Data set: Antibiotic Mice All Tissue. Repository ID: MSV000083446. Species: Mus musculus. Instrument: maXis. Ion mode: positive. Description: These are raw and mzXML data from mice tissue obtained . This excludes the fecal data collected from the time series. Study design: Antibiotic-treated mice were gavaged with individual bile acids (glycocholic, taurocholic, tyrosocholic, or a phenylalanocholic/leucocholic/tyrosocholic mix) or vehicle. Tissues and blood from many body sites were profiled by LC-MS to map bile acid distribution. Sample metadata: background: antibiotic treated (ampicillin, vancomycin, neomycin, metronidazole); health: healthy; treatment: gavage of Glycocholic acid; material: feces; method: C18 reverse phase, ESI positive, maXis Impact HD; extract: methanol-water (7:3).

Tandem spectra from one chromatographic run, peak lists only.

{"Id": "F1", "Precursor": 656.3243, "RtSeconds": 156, "mzs": [187.145, 215.140, 332.211, 188.144, 229.156, 143.117, 231.168, 216.141, 127.039, 187.110, 145.048, 213.118, 109.031, 126.065, 138.055, 369.224, 313.189, 366.131, 341.173, 130.037, 374.214, 429.086], "intensities": [1.000, 0.562, 0.126, 0.109, 0.085, 0.074, 0.073, 0.069, 0.066, 0.061, 0.058, 0.057, 0.056, 0.052, 0.047, 0.047, 0.046, 0.046, 0.045, 0.044, 0.037, 0.035]}

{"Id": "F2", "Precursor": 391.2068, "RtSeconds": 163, "mzs": [230.137, 212.125, 138.052, 307.162, 231.140, 170.064, 179.067, 208.098, 355.180, 245.091, 216.127, 195.085, 132.082, 309.176, 86.098, 149.025, 210.117, 196.100, 194.084, 242.108, 110.073, 198.115], "intensities": [1.000, 0.332, 0.287, 0.242, 0.198, 0.195, 0.179, 0.169, 0.154, 0.133, 0.131, 0.121, 0.117, 0.114, 0.113, 0.113, 0.110, 0.109, 0.108, 0.106, 0.105, 0.105]}

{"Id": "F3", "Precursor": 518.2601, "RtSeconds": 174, "mzs": [213.123, 209.090, 181.098, 310.178, 116.068, 195.118, 214.126, 213.083, 184.074, 146.059, 306.152, 130.064, 210.082, 227.068, 182.101, 145.049, 130.086, 174.092, 231.064, 167.119, 144.078, 175.094], "intensities": [1.000, 0.692, 0.505, 0.392, 0.278, 0.198, 0.149, 0.147, 0.145, 0.135, 0.133, 0.128, 0.116, 0.104, 0.095, 0.094, 0.093, 0.085, 0.084, 0.077, 0.076, 0.074]}

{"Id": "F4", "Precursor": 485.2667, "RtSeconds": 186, "mzs": [215.140, 185.091, 185.127, 157.099, 302.169, 216.141, 157.136, 169.132, 238.125, 130.067, 136.077, 86.095, 213.117, 130.047, 311.144, 240.097, 355.199, 239.113, 209.091, 272.158, 139.089, 186.086], "intensities": [1.000, 0.199, 0.167, 0.158, 0.157, 0.122, 0.121, 0.107, 0.076, 0.064, 0.061, 0.060, 0.050, 0.048, 0.045, 0.042, 0.042, 0.040, 0.039, 0.038, 0.038, 0.036]}

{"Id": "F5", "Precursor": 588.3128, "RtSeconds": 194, "mzs": [310.176, 213.123, 195.112, 268.085, 166.060, 279.144, 311.179, 126.054, 214.123, 215.133, 110.070, 174.053, 249.128, 86.098, 168.120, 229.153, 127.042, 124.042, 120.085, 251.132, 116.068, 177.051], "intensities": [1.000, 0.977, 0.375, 0.351, 0.344, 0.340, 0.268, 0.238, 0.210, 0.110, 0.107, 0.107, 0.105, 0.099, 0.099, 0.098, 0.094, 0.092, 0.087, 0.086, 0.084, 0.081]}

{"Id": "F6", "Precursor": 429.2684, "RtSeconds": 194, "mzs": [184.072, 229.153, 173.128, 185.073, 252.156, 134.093, 145.032, 199.182, 177.060, 162.089, 178.079, 137.054, 130.063, 197.134, 307.144, 125.000, 101.068, 154.060, 367.138, 168.118, 233.112, 163.057], "intensities": [1.000, 0.293, 0.101, 0.083, 0.074, 0.064, 0.058, 0.056, 0.054, 0.053, 0.051, 0.049, 0.045, 0.045, 0.044, 0.043, 0.042, 0.041, 0.041, 0.040, 0.040, 0.039]}

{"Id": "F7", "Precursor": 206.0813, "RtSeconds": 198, "mzs": [130.066, 117.060, 118.065, 115.054, 103.054, 91.055, 143.078, 142.067, 90.046, 131.070, 170.059, 144.075, 141.058, 150.031, 132.081, 93.060, 118.046, 128.047, 116.062, 146.049, 135.049, 121.030], "intensities": [1.000, 0.295, 0.187, 0.156, 0.147, 0.119, 0.108, 0.080, 0.078, 0.074, 0.069, 0.068, 0.052, 0.049, 0.046, 0.045, 0.043, 0.042, 0.040, 0.040, 0.039, 0.037]}

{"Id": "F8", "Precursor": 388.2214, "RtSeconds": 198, "mzs": [207.064, 175.039, 208.067, 195.092, 228.062, 147.044, 176.041, 212.131, 116.072, 213.101, 157.128, 157.074, 230.135, 119.050, 206.076, 120.083, 156.074, 173.126, 365.224, 324.101, 177.053, 351.105], "intensities": [1.000, 0.569, 0.176, 0.135, 0.123, 0.121, 0.097, 0.095, 0.095, 0.071, 0.070, 0.062, 0.061, 0.059, 0.059, 0.055, 0.051, 0.046, 0.045, 0.043, 0.042, 0.042]}

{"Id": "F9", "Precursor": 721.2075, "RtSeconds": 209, "mzs": [190.050, 208.061, 162.054, 334.088, 352.104, 191.055, 316.085, 177.054, 268.088, 146.057, 163.057, 209.065, 284.083, 127.040, 298.067, 250.065, 242.080, 151.041, 494.285, 271.093, 478.136, 275.149], "intensities": [1.000, 0.787, 0.645, 0.345, 0.319, 0.176, 0.154, 0.139, 0.135, 0.130, 0.126, 0.126, 0.102, 0.099, 0.099, 0.095, 0.093, 0.092, 0.090, 0.089, 0.088, 0.084]}

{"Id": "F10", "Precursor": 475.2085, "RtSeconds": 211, "mzs": [162.055, 268.079, 106.029, 124.040, 120.082, 391.165, 198.092, 264.117, 323.091, 190.052, 208.063, 163.049, 156.078, 199.098, 110.074, 392.169, 171.077, 136.078, 127.040, 129.090, 250.076, 213.123], "intensities": [1.000, 0.289, 0.219, 0.211, 0.204, 0.193, 0.160, 0.148, 0.146, 0.142, 0.135, 0.095, 0.094, 0.094, 0.085, 0.078, 0.072, 0.070, 0.068, 0.065, 0.065, 0.061]}

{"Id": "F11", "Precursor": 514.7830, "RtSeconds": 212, "mzs": [287.162, 259.165, 143.116, 229.156, 217.134, 177.054, 171.113, 146.082, 116.072, 207.066, 386.214, 268.082, 485.286, 272.162, 512.271, 230.154, 260.168, 245.131, 190.046, 162.057, 255.149, 445.214], "intensities": [1.000, 0.896, 0.420, 0.384, 0.364, 0.304, 0.302, 0.296, 0.278, 0.265, 0.262, 0.207, 0.187, 0.184, 0.182, 0.175, 0.174, 0.157, 0.149, 0.148, 0.131, 0.130]}

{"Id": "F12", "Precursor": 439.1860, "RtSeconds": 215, "mzs": [184.074, 323.091, 201.056, 147.044, 206.118, 256.059, 291.060, 177.054, 125.001, 202.057, 297.111, 263.067, 220.144, 296.098, 120.081, 237.089, 324.094, 228.043, 104.110, 282.084, 124.070, 294.218], "intensities": [1.000, 0.771, 0.639, 0.370, 0.339, 0.207, 0.163, 0.151, 0.138, 0.133, 0.129, 0.120, 0.116, 0.114, 0.111, 0.099, 0.099, 0.097, 0.088, 0.083, 0.081, 0.081]}

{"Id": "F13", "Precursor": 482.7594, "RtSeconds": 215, "mzs": [177.055, 308.197, 187.144, 220.095, 215.138, 322.213, 291.168, 145.031, 309.203, 188.149, 221.098, 237.130, 305.186, 175.119, 185.092, 178.055, 163.038, 290.189, 234.113, 425.222, 396.187, 226.120], "intensities": [1.000, 0.676, 0.671, 0.588, 0.396, 0.385, 0.164, 0.110, 0.107, 0.095, 0.094, 0.081, 0.076, 0.076, 0.068, 0.062, 0.061, 0.061, 0.061, 0.059, 0.058, 0.056]}

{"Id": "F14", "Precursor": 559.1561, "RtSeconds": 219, "mzs": [162.055, 190.049, 208.062, 163.059, 191.051, 146.060, 269.150, 177.058, 251.138, 229.155, 221.131, 174.061, 316.081], "intensities": [1.000, 0.254, 0.118, 0.074, 0.062, 0.042, 0.035, 0.032, 0.030, 0.027, 0.025, 0.023, 0.021]}

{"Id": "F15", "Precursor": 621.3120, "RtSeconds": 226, "mzs": [540.004, 477.988, 558.019, 263.140, 475.991, 177.056, 455.988, 415.978, 265.153, 393.970, 295.167, 313.177, 413.977, 331.954, 120.082, 541.016, 299.159, 269.935, 201.125, 341.173, 289.949, 279.132], "intensities": [1.000, 0.500, 0.417, 0.299, 0.264, 0.222, 0.219, 0.177, 0.167, 0.162, 0.155, 0.144, 0.135, 0.126, 0.121, 0.117, 0.112, 0.102, 0.101, 0.097, 0.096, 0.094]}

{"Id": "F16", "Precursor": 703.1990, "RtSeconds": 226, "mzs": [190.049, 162.054, 208.061, 146.060, 174.055, 229.154, 191.055, 352.105, 316.082, 334.086, 177.055, 192.067, 116.071, 109.027, 147.039, 207.068, 263.130, 442.145, 298.067, 270.077, 300.086, 310.175], "intensities": [1.000, 0.908, 0.584, 0.405, 0.350, 0.230, 0.229, 0.197, 0.195, 0.174, 0.164, 0.156, 0.151, 0.145, 0.142, 0.133, 0.115, 0.113, 0.102, 0.097, 0.097, 0.083]}

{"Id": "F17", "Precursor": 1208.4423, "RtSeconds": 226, "mzs": [438.240, 439.240, 639.329, 477.266, 555.285, 352.098, 468.252, 549.289, 177.055, 693.249, 163.036, 292.207, 699.378, 488.251, 440.252, 621.307, 156.077, 451.147, 345.181, 274.192, 586.305, 649.182], "intensities": [1.000, 0.176, 0.154, 0.109, 0.106, 0.081, 0.081, 0.075, 0.073, 0.069, 0.068, 0.066, 0.063, 0.060, 0.059, 0.059, 0.058, 0.056, 0.055, 0.054, 0.054, 0.054]}

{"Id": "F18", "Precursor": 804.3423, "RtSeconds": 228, "mzs": [804.348, 438.233, 786.353, 208.063, 177.052, 213.120, 207.062, 468.238, 352.101, 190.050, 268.076, 181.054, 768.343, 433.144, 310.179, 395.148, 419.168, 615.103, 788.340, 152.868, 314.142, 292.199], "intensities": [1.000, 0.218, 0.154, 0.133, 0.122, 0.117, 0.114, 0.114, 0.087, 0.086, 0.083, 0.081, 0.076, 0.075, 0.067, 0.065, 0.061, 0.061, 0.061, 0.058, 0.058, 0.058]}

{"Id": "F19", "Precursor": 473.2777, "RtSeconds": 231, "mzs": [229.155, 177.055, 187.144, 217.134, 120.083, 172.116, 145.027, 230.154, 116.072, 215.138, 178.058, 104.054, 86.098, 219.137, 142.126, 221.125, 183.117, 297.149, 211.147, 293.210, 297.187, 207.066], "intensities": [1.000, 0.780, 0.518, 0.449, 0.431, 0.385, 0.318, 0.277, 0.258, 0.212, 0.151, 0.135, 0.110, 0.103, 0.101, 0.101, 0.099, 0.099, 0.098, 0.098, 0.095, 0.092]}

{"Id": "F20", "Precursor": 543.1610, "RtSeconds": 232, "mzs": [146.060, 174.055, 162.055, 147.062, 192.063, 177.059, 147.042, 190.050, 208.058, 239.173, 109.026, 163.058, 213.163, 246.080, 191.073, 175.059, 145.029, 248.129, 339.165, 86.097, 207.070, 187.077], "intensities": [1.000, 0.284, 0.212, 0.129, 0.120, 0.078, 0.077, 0.063, 0.061, 0.061, 0.046, 0.046, 0.043, 0.041, 0.040, 0.037, 0.035, 0.035, 0.034, 0.034, 0.032, 0.031]}

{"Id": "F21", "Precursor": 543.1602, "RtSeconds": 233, "mzs": [146.060, 162.054, 174.055, 147.062, 192.066, 208.062, 191.069, 148.047, 193.073, 129.139, 120.082, 175.059, 540.322, 109.028, 183.142, 116.070, 200.141, 163.062, 136.076, 86.096, 251.140, 127.037], "intensities": [1.000, 0.247, 0.219, 0.142, 0.136, 0.066, 0.061, 0.059, 0.046, 0.044, 0.043, 0.042, 0.038, 0.037, 0.036, 0.036, 0.036, 0.033, 0.032, 0.031, 0.030, 0.029]}

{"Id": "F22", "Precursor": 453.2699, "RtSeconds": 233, "mzs": [184.073, 116.070, 147.044, 120.080, 162.054, 306.216, 204.101, 175.121, 200.074, 163.038, 104.105, 289.188, 227.137, 175.104, 218.114, 229.153, 193.137, 226.076, 307.223, 292.201, 197.126, 288.206], "intensities": [1.000, 0.628, 0.423, 0.302, 0.302, 0.299, 0.260, 0.207, 0.167, 0.163, 0.163, 0.161, 0.148, 0.146, 0.131, 0.121, 0.113, 0.110, 0.097, 0.095, 0.093, 0.093]}

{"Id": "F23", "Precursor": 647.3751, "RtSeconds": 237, "mzs": [273.158, 245.164, 177.055, 247.127, 274.160, 116.069, 229.152, 217.172, 130.052, 386.236, 147.044, 165.089, 229.116, 191.072, 360.210, 146.055, 145.099, 225.166, 388.205, 226.071, 105.071, 162.054], "intensities": [1.000, 0.694, 0.581, 0.373, 0.294, 0.283, 0.255, 0.248, 0.211, 0.208, 0.191, 0.151, 0.137, 0.117, 0.115, 0.107, 0.105, 0.094, 0.093, 0.080, 0.079, 0.078]}

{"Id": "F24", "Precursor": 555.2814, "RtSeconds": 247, "mzs": [136.039, 221.131, 116.071, 265.152, 267.168, 177.056, 555.281, 147.048, 511.242, 184.072, 204.098, 120.079, 168.065, 175.114, 148.007, 159.099, 137.043, 175.020, 379.191, 168.101, 251.147, 148.048], "intensities": [1.000, 0.287, 0.200, 0.197, 0.143, 0.110, 0.091, 0.089, 0.089, 0.088, 0.082, 0.077, 0.076, 0.076, 0.074, 0.072, 0.069, 0.065, 0.065, 0.064, 0.064, 0.062]}

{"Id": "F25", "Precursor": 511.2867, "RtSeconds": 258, "mzs": [177.054, 171.151, 178.059, 116.072, 155.086, 333.170, 416.215, 219.149, 199.143, 335.233, 333.206, 120.081, 147.119, 193.124, 110.076, 337.162, 334.161, 145.027, 181.052, 200.142, 359.193, 307.240], "intensities": [1.000, 0.185, 0.125, 0.078, 0.065, 0.059, 0.058, 0.053, 0.051, 0.045, 0.043, 0.042, 0.042, 0.040, 0.039, 0.038, 0.038, 0.036, 0.034, 0.034, 0.034, 0.033]}

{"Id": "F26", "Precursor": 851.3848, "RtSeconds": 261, "mzs": [177.054, 265.155, 441.201, 411.191, 235.144, 442.203, 291.133, 178.058, 412.197, 147.044, 266.160, 261.125, 248.132, 236.150, 267.161, 235.109, 292.138], "intensities": [1.000, 0.829, 0.617, 0.492, 0.260, 0.178, 0.158, 0.125, 0.115, 0.109, 0.096, 0.060, 0.049, 0.039, 0.029, 0.028, 0.027]}

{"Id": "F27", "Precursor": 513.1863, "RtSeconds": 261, "mzs": [177.055, 126.023, 462.262, 145.028, 337.254, 319.239, 209.133, 227.142, 178.058, 199.145, 213.163, 159.117, 208.068, 147.114, 146.029, 145.105, 171.115, 107.083, 133.100, 108.014, 335.242, 241.194], "intensities": [1.000, 0.301, 0.194, 0.185, 0.183, 0.131, 0.118, 0.089, 0.079, 0.076, 0.070, 0.067, 0.062, 0.053, 0.051, 0.044, 0.044, 0.043, 0.042, 0.041, 0.041, 0.040]}

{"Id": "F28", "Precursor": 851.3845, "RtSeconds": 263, "mzs": [177.054, 265.155, 441.202, 235.143, 411.188, 178.063, 207.063, 442.206, 412.185, 147.039, 225.062, 291.130, 463.172, 136.081, 174.056, 375.157, 190.048, 441.162, 462.262, 247.146, 266.154, 429.149], "intensities": [1.000, 0.514, 0.433, 0.284, 0.257, 0.140, 0.093, 0.088, 0.084, 0.080, 0.079, 0.071, 0.071, 0.062, 0.062, 0.059, 0.057, 0.057, 0.055, 0.052, 0.051, 0.051]}

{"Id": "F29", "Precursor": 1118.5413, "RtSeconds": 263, "mzs": [441.202, 442.205, 207.064, 265.151, 177.057, 310.169, 208.063, 249.104, 352.099, 623.094, 266.160, 190.049, 443.194, 279.087, 340.182, 1089.488, 172.075, 619.217, 612.167, 572.645, 1089.341, 276.098], "intensities": [1.000, 0.333, 0.171, 0.124, 0.112, 0.060, 0.054, 0.048, 0.046, 0.044, 0.044, 0.042, 0.040, 0.038, 0.038, 0.038, 0.038, 0.035, 0.034, 0.033, 0.033, 0.033]}

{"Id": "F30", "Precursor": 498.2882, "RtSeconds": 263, "mzs": [184.073, 126.021, 337.258, 177.055, 185.079, 462.250, 183.119, 208.070, 125.101, 185.132, 227.143, 310.104, 175.112, 300.128, 110.071, 221.150, 228.089, 227.170, 171.101, 389.230, 118.094, 199.150], "intensities": [1.000, 0.300, 0.211, 0.210, 0.139, 0.104, 0.100, 0.093, 0.090, 0.087, 0.079, 0.079, 0.075, 0.075, 0.072, 0.067, 0.066, 0.065, 0.064, 0.063, 0.060, 0.060]}

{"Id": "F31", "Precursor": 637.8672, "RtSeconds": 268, "mzs": [227.176, 326.244, 199.179, 327.244, 171.150, 228.177, 425.308, 215.137, 397.316, 199.144, 263.137, 177.056, 376.221, 281.222, 636.299, 175.044, 475.292, 588.371, 116.069, 213.161, 185.167, 489.315], "intensities": [1.000, 0.879, 0.703, 0.250, 0.234, 0.232, 0.202, 0.161, 0.155, 0.153, 0.119, 0.105, 0.096, 0.090, 0.089, 0.086, 0.084, 0.082, 0.082, 0.080, 0.079, 0.078]}

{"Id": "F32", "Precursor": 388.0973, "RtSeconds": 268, "mzs": [228.048, 147.044, 229.050, 144.079, 182.061, 308.070, 230.054, 167.074, 150.066, 209.118, 86.102, 205.052, 210.174, 157.103, 167.114, 177.051, 269.207, 155.076, 231.117, 148.049, 84.082, 118.064], "intensities": [1.000, 0.142, 0.138, 0.107, 0.080, 0.058, 0.056, 0.055, 0.049, 0.048, 0.046, 0.043, 0.042, 0.041, 0.039, 0.038, 0.038, 0.037, 0.037, 0.036, 0.036, 0.036]}

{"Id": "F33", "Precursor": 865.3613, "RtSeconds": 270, "mzs": [177.053, 425.171, 207.064, 601.220, 178.058, 352.099, 174.057, 309.077, 215.141, 351.111, 397.182, 145.029, 146.065, 439.184, 208.064, 192.069, 208.022, 336.110, 213.130, 334.087, 599.204, 266.155], "intensities": [1.000, 0.359, 0.342, 0.312, 0.231, 0.151, 0.149, 0.141, 0.133, 0.113, 0.106, 0.101, 0.097, 0.094, 0.093, 0.091, 0.090, 0.088, 0.086, 0.086, 0.084, 0.081]}

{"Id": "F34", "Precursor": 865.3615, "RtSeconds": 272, "mzs": [177.054, 601.221, 425.174, 397.178, 573.223, 462.269, 146.059, 602.216, 174.053, 178.059, 455.176, 190.050, 357.130, 207.063, 208.064, 147.044, 337.249, 181.048, 389.183, 426.183, 192.060, 464.315], "intensities": [1.000, 0.554, 0.348, 0.200, 0.172, 0.130, 0.127, 0.120, 0.118, 0.113, 0.098, 0.095, 0.087, 0.084, 0.082, 0.081, 0.079, 0.076, 0.068, 0.068, 0.067, 0.067]}

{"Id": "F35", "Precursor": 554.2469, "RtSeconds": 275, "mzs": [554.241, 177.052, 162.056, 551.326, 225.165, 462.274, 267.166, 295.173, 536.238, 255.151, 259.137, 298.194, 151.078, 215.153, 184.075, 330.142, 299.192, 518.229, 136.076, 276.163, 147.041, 215.180], "intensities": [1.000, 0.094, 0.093, 0.088, 0.085, 0.075, 0.074, 0.073, 0.068, 0.067, 0.067, 0.064, 0.062, 0.062, 0.059, 0.059, 0.059, 0.056, 0.053, 0.053, 0.052, 0.052]}

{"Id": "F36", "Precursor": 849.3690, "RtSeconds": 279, "mzs": [177.054, 439.188, 323.092, 147.044, 585.223, 440.188, 411.192, 615.233, 586.222, 412.193, 616.235, 557.232, 413.275, 326.237, 218.119, 324.093, 587.233, 207.067, 437.166, 145.027, 178.061, 248.129], "intensities": [1.000, 0.992, 0.513, 0.487, 0.442, 0.405, 0.222, 0.218, 0.169, 0.163, 0.148, 0.132, 0.112, 0.107, 0.095, 0.089, 0.083, 0.076, 0.073, 0.073, 0.064, 0.064]}

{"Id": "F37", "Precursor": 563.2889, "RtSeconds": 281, "mzs": [177.054, 225.158, 253.154, 145.027, 181.136, 263.141, 116.071, 254.160, 178.060, 209.118, 120.084, 257.132, 301.159, 356.193, 561.348, 311.173, 226.161, 273.171, 326.122, 485.224, 133.029, 149.061], "intensities": [1.000, 0.768, 0.317, 0.311, 0.302, 0.249, 0.192, 0.135, 0.131, 0.129, 0.120, 0.119, 0.114, 0.098, 0.089, 0.076, 0.074, 0.070, 0.059, 0.055, 0.055, 0.053]}

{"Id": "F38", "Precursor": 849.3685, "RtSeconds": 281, "mzs": [177.054, 413.275, 439.182, 207.066, 615.227, 585.225, 323.091, 414.272, 411.197, 440.190, 169.098, 147.044, 720.378, 326.225, 127.038, 437.178, 412.205, 282.185, 178.057, 235.107, 245.185, 283.184], "intensities": [1.000, 0.855, 0.837, 0.326, 0.326, 0.302, 0.255, 0.225, 0.224, 0.214, 0.198, 0.187, 0.181, 0.146, 0.140, 0.137, 0.133, 0.130, 0.125, 0.123, 0.120, 0.116]}

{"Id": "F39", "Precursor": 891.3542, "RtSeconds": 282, "mzs": [177.056, 291.136, 387.146, 181.047, 413.132, 579.184, 415.142, 292.135, 381.133, 207.066, 565.199, 439.186, 873.342, 609.193, 178.056, 416.143, 146.061, 326.228, 190.047, 388.156, 263.092, 591.179], "intensities": [1.000, 0.795, 0.198, 0.196, 0.180, 0.174, 0.148, 0.148, 0.146, 0.132, 0.125, 0.109, 0.101, 0.096, 0.095, 0.092, 0.091, 0.087, 0.085, 0.084, 0.078, 0.073]}

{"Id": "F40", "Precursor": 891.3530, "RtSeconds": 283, "mzs": [177.054, 291.135, 579.177, 381.128, 208.068, 403.141, 235.094, 415.143, 178.057, 417.144, 387.141, 439.184, 181.051, 292.136, 440.167, 382.146, 566.221, 265.158, 580.189, 434.173, 175.040, 273.045], "intensities": [1.000, 0.817, 0.259, 0.238, 0.197, 0.185, 0.178, 0.167, 0.166, 0.142, 0.138, 0.127, 0.117, 0.110, 0.109, 0.108, 0.105, 0.103, 0.096, 0.092, 0.089, 0.087]}

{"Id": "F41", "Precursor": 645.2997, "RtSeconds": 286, "mzs": [498.259, 468.247, 480.252, 499.266, 191.069, 305.186, 469.250, 450.239, 177.054, 645.307, 181.049, 571.323, 356.219, 481.249, 263.137, 234.109, 147.043, 192.071, 322.217, 589.337, 207.063, 348.195], "intensities": [1.000, 0.685, 0.445, 0.340, 0.334, 0.296, 0.238, 0.233, 0.213, 0.206, 0.185, 0.138, 0.134, 0.127, 0.110, 0.109, 0.101, 0.093, 0.086, 0.078, 0.077, 0.077]}

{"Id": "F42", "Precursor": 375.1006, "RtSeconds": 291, "mzs": [228.048, 229.050, 182.061, 230.046, 167.074, 194.061, 200.051, 119.056, 201.030, 91.044, 183.066, 153.056, 169.091, 195.056, 135.078, 159.038, 143.086, 147.041, 256.045, 129.073, 155.046, 166.068], "intensities": [1.000, 0.105, 0.100, 0.098, 0.054, 0.053, 0.042, 0.041, 0.038, 0.036, 0.034, 0.033, 0.032, 0.032, 0.030, 0.026, 0.025, 0.024, 0.023, 0.023, 0.023, 0.023]}

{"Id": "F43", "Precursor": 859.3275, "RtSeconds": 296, "mzs": [177.055, 291.134, 207.068, 178.059, 292.139, 665.268, 577.169, 153.056, 395.110, 213.132, 265.129, 483.322, 308.216, 383.149, 552.209, 169.085, 439.189, 496.250, 458.357, 482.269, 197.099, 181.084], "intensities": [1.000, 0.619, 0.228, 0.141, 0.130, 0.130, 0.085, 0.083, 0.080, 0.073, 0.071, 0.070, 0.065, 0.065, 0.065, 0.064, 0.064, 0.063, 0.062, 0.062, 0.061, 0.060]}

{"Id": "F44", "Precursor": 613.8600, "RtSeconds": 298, "mzs": [177.055, 316.113, 439.185, 245.078, 440.194, 217.080, 145.027, 178.055, 298.101, 147.045, 232.138, 189.125, 345.220, 206.122, 147.119, 295.227, 235.095, 335.271, 441.195, 579.357, 577.349, 274.149], "intensities": [1.000, 0.187, 0.186, 0.082, 0.079, 0.068, 0.063, 0.062, 0.060, 0.054, 0.053, 0.047, 0.040, 0.039, 0.037, 0.037, 0.036, 0.036, 0.034, 0.033, 0.033, 0.032]}

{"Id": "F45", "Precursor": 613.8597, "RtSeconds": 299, "mzs": [177.054, 439.191, 245.076, 120.080, 316.111, 165.089, 145.032, 263.125, 419.317, 468.255, 576.341, 217.076, 143.111, 175.104, 169.089, 383.174, 499.278, 420.291, 491.213, 178.058, 549.245, 147.045], "intensities": [1.000, 0.159, 0.145, 0.144, 0.100, 0.093, 0.091, 0.077, 0.072, 0.072, 0.069, 0.069, 0.060, 0.060, 0.056, 0.056, 0.054, 0.054, 0.052, 0.050, 0.050, 0.049]}

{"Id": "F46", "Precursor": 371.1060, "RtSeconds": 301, "mzs": [228.048, 182.060, 194.057, 229.050, 230.045, 139.053, 177.030, 184.076, 183.065, 184.027, 159.024, 157.075, 205.117, 176.015, 134.096, 167.079, 136.077, 197.102, 97.022, 106.067, 179.143, 192.103], "intensities": [1.000, 0.174, 0.156, 0.087, 0.059, 0.040, 0.038, 0.031, 0.031, 0.030, 0.030, 0.029, 0.028, 0.027, 0.026, 0.026, 0.025, 0.025, 0.024, 0.023, 0.023, 0.023]}

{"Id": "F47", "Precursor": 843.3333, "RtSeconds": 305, "mzs": [177.055, 367.120, 178.060, 843.336, 207.062, 213.054, 291.128, 407.157, 368.116, 192.063, 263.137, 167.064, 584.272, 336.094, 353.098, 209.080, 335.090, 247.121, 229.149, 249.129, 439.189, 321.079], "intensities": [1.000, 0.420, 0.139, 0.126, 0.124, 0.114, 0.102, 0.098, 0.093, 0.088, 0.084, 0.079, 0.078, 0.077, 0.075, 0.072, 0.065, 0.065, 0.064, 0.063, 0.060, 0.060]}

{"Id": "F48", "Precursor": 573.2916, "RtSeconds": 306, "mzs": [283.164, 311.158, 284.164, 263.137, 170.083, 120.082, 116.071, 172.094, 239.143, 264.144, 117.067, 177.054, 204.106, 131.087, 154.056, 282.153, 458.226, 317.186, 110.071, 312.171, 571.294, 191.102], "intensities": [1.000, 0.309, 0.176, 0.140, 0.131, 0.109, 0.097, 0.081, 0.071, 0.056, 0.049, 0.046, 0.045, 0.042, 0.040, 0.037, 0.037, 0.035, 0.034, 0.034, 0.033, 0.030]}

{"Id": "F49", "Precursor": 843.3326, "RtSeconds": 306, "mzs": [177.055, 367.115, 178.058, 173.089, 291.130, 353.098, 245.128, 441.197, 244.130, 301.108, 162.060, 199.145, 263.140, 264.138, 439.140, 270.123, 65.940, 196.141, 460.176, 130.080, 137.048, 207.066], "intensities": [1.000, 0.300, 0.198, 0.136, 0.129, 0.117, 0.108, 0.107, 0.094, 0.083, 0.081, 0.080, 0.078, 0.076, 0.071, 0.070, 0.070, 0.070, 0.069, 0.068, 0.066, 0.066]}

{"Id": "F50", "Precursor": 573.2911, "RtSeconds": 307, "mzs": [283.164, 311.159, 263.139, 170.079, 239.137, 177.052, 284.168, 116.071, 126.059, 120.085, 458.226, 281.147, 211.143, 117.073, 227.107, 172.096, 265.154, 285.167, 267.137, 309.090, 171.086, 264.148], "intensities": [1.000, 0.290, 0.267, 0.252, 0.167, 0.129, 0.121, 0.092, 0.085, 0.082, 0.082, 0.077, 0.073, 0.071, 0.066, 0.065, 0.062, 0.061, 0.052, 0.052, 0.052, 0.052]}

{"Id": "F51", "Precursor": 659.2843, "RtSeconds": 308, "mzs": [177.055, 165.091, 291.133, 207.065, 483.307, 265.151, 233.134, 657.365, 203.178, 427.359, 484.319, 145.029, 130.079, 151.076, 166.091, 341.126, 616.189, 463.332, 161.062, 345.195, 481.284, 197.133], "intensities": [1.000, 0.387, 0.281, 0.233, 0.128, 0.116, 0.102, 0.090, 0.089, 0.087, 0.085, 0.074, 0.069, 0.068, 0.066, 0.064, 0.062, 0.060, 0.056, 0.056, 0.056, 0.054]}

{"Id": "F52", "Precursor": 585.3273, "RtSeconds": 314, "mzs": [216.102, 329.186, 357.180, 330.186, 217.106, 229.155, 151.082, 284.166, 242.080, 177.053, 470.254, 471.263, 583.347, 196.075, 358.186, 253.194, 321.188, 101.064, 117.073, 244.154, 571.151, 359.186], "intensities": [1.000, 0.682, 0.162, 0.096, 0.080, 0.076, 0.074, 0.074, 0.071, 0.066, 0.058, 0.052, 0.048, 0.042, 0.042, 0.041, 0.041, 0.038, 0.038, 0.037, 0.037, 0.037]}

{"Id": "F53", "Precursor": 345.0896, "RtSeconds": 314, "mzs": [228.048, 182.062, 229.049, 146.063, 183.062, 166.063, 194.060, 165.039, 125.064, 227.029, 167.065, 145.087, 117.070, 130.066, 168.078, 195.065, 108.008, 178.098, 95.084, 115.057, 129.981, 184.077], "intensities": [1.000, 0.208, 0.128, 0.089, 0.070, 0.060, 0.053, 0.050, 0.050, 0.050, 0.047, 0.044, 0.042, 0.042, 0.042, 0.042, 0.042, 0.041, 0.040, 0.040, 0.040, 0.039]}

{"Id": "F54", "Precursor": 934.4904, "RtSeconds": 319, "mzs": [379.296, 361.284, 416.220, 263.129, 263.147, 380.299, 530.312, 208.065, 558.297, 269.149, 557.297, 120.085, 116.075, 706.361, 819.411, 148.062, 362.288, 264.089, 531.271, 462.281, 402.214, 264.147], "intensities": [1.000, 0.392, 0.372, 0.269, 0.228, 0.219, 0.169, 0.142, 0.131, 0.130, 0.129, 0.122, 0.114, 0.099, 0.097, 0.094, 0.093, 0.091, 0.091, 0.087, 0.085, 0.084]}

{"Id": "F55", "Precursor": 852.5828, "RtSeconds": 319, "mzs": [379.295, 361.284, 380.298, 362.288, 365.314, 359.232, 344.258, 363.290, 381.304], "intensities": [1.000, 0.611, 0.270, 0.139, 0.051, 0.049, 0.040, 0.025, 0.023]}

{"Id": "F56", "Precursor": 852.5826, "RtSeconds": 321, "mzs": [379.295, 361.283, 380.296, 362.286, 344.261, 365.314, 229.153, 363.294, 381.303, 359.230, 246.151, 177.055, 290.213, 345.265], "intensities": [1.000, 0.619, 0.257, 0.128, 0.085, 0.076, 0.060, 0.043, 0.042, 0.039, 0.039, 0.039, 0.022, 0.021]}

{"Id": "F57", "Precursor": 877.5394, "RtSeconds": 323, "mzs": [379.296, 361.285, 380.299, 362.286, 177.052, 365.323, 381.310, 291.124, 359.335, 845.429, 229.072, 351.086, 383.329, 265.150, 359.266, 273.191, 513.194, 338.266, 390.229, 207.074, 537.328, 126.019], "intensities": [1.000, 0.391, 0.187, 0.171, 0.130, 0.073, 0.045, 0.040, 0.035, 0.032, 0.030, 0.029, 0.029, 0.027, 0.026, 0.024, 0.023, 0.023, 0.022, 0.022, 0.022, 0.022]}

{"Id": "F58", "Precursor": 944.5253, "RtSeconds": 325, "mzs": [441.373, 423.360, 442.377, 424.367, 599.394, 147.066, 203.177, 217.194, 405.353, 305.088, 159.029, 221.193, 443.380, 425.371, 189.165, 141.023, 207.176, 219.176, 145.048, 273.096, 163.061, 315.272], "intensities": [1.000, 0.738, 0.338, 0.241, 0.174, 0.135, 0.099, 0.099, 0.095, 0.093, 0.093, 0.076, 0.076, 0.069, 0.067, 0.067, 0.062, 0.061, 0.061, 0.061, 0.056, 0.056]}

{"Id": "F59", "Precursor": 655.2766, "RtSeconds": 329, "mzs": [655.271, 165.091, 479.264, 166.094, 217.155, 291.186, 495.298, 205.122, 408.324, 159.082, 191.108, 251.146, 342.109, 272.119, 639.347, 259.092, 281.188, 148.115, 619.397, 161.134, 653.315, 131.086], "intensities": [1.000, 0.148, 0.112, 0.088, 0.072, 0.067, 0.066, 0.064, 0.062, 0.061, 0.061, 0.061, 0.060, 0.056, 0.055, 0.054, 0.054, 0.053, 0.052, 0.052, 0.052, 0.050]}

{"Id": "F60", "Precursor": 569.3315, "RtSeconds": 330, "mzs": [200.106, 313.193, 201.110, 116.071, 268.162, 427.234, 205.160, 394.200, 341.176, 265.116, 175.104, 327.169, 124.046, 184.073, 286.143, 283.174, 177.046, 321.217, 218.138, 316.193, 343.203, 185.129], "intensities": [1.000, 0.437, 0.184, 0.083, 0.055, 0.054, 0.045, 0.045, 0.040, 0.039, 0.038, 0.037, 0.034, 0.034, 0.033, 0.032, 0.031, 0.031, 0.031, 0.031, 0.031, 0.030]}
